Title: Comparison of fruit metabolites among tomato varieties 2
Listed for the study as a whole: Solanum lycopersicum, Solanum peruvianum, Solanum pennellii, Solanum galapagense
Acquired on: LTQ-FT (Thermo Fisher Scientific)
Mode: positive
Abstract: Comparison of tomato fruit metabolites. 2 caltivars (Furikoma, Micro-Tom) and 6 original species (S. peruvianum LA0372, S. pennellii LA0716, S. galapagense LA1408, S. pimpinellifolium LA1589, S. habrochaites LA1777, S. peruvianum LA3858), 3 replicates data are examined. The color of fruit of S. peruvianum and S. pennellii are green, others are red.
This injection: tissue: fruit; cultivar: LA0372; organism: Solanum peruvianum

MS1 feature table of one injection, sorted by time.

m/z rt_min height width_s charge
812.925 5.05 7.4e3 28 -
811.455 5.05 7.0e3 13 -
553.588 5.05 6.7e3 75 -
1495.762 5.08 1.0e4 10 -
818.397 5.08 6.4e3 12 -
612.292 5.11 8.1e3 68 -
309.987 5.13 4.2e3 24 -
1119.742 5.16 5.0e3 12 -
265.951 5.19 7.4e3 30 -
1217.511 5.19 6.3e3 26 -
810.720 5.22 4.5e3 17 -
810.435 5.28 3.0e4 17 2
610.244 5.28 4.7e3 32 -
553.253 5.31 7.4e3 12 -
1123.642 5.31 6.0e3 20 -
821.910 5.33 7.3e3 52 -
811.453 5.39 6.7e3 26 -
308.977 5.39 5.2e3 14 -
810.848 5.42 5.5e3 32 -
811.437 5.47 1.1e4 8 -
821.406 5.47 5.8e3 7 -
1125.690 5.50 9.2e3 34 -
812.924 5.53 1.1e4 14 -
553.932 5.56 1.1e4 26 -
1140.662 5.56 1.0e4 27 -
1119.739 5.56 7.7e3 24 -
818.895 5.56 3.6e3 20 -
579.272 5.59 6.5e3 14 -
310.007 5.62 3.6e3 20 -
269.948 5.65 1.7e4 49 -
1114.570 5.65 7.4e3 19 -
236.184 5.70 3.3e4 28 -
810.468 5.70 5.6e3 19 2
821.411 5.73 8.2e3 29 -
1217.512 5.73 5.3e3 25 -
311.002 5.76 4.3e4 15 -
553.931 5.76 8.3e3 13 -
310.001 5.79 2.4e4 15 -
818.378 5.79 4.9e3 17 -
269.948 5.87 1.1e4 8 -
